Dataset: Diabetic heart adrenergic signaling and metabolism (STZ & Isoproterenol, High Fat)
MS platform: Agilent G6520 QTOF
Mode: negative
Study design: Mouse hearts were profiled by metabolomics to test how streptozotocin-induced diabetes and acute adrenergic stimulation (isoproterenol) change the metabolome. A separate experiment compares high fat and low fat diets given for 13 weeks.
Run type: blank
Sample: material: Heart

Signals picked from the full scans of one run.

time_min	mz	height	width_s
5.20	249.032	5.9e2	9
5.21	232.924	1.3e3	20
5.21	111.000	7.1e2	19
5.21	367.242	6.5e2	15
5.21	174.060	5.2e2	5
5.23	406.165	7.9e2	9
5.23	828.994	6.8e2	28
5.23	407.160	5.3e2	12
5.25	116.929	1.0e3	27
5.25	176.897	6.6e2	32
5.25	325.184	6.4e2	34
5.25	208.935	5.3e2	17
5.26	271.228	9.8e2	16
5.26	329.288	5.3e2	8
5.28	233.041	6.0e2	12
5.29	297.047	1.2e3	37
5.29	233.003	8.8e2	12
5.29	372.071	7.5e2	7
5.31	330.974	5.9e2	7
5.33	257.924	1.2e3	85
5.33	316.884	7.0e2	13
5.33	272.883	5.2e2	40
5.34	230.987	8.1e2	66
5.36	248.972	1.1e3	11
5.36	367.247	7.3e2	18
5.38	177.040	8.4e2	8
5.39	1160.996	5.9e2	14
5.41	373.065	6.6e2	16
5.41	1017.960	5.5e2	48
5.43	198.957	9.6e2	20
5.44	230.985	6.9e2	8
5.48	938.994	9.2e2	139
5.49	828.988	7.1e2	75
5.49	259.922	7.0e2	45
5.49	110.998	5.5e2	17
5.51	693.971	5.9e2	104
5.51	480.972	5.2e2	26
5.53	389.309	6.3e2	16
5.53	165.040	5.8e2	24
5.53	877.944	5.3e2	44
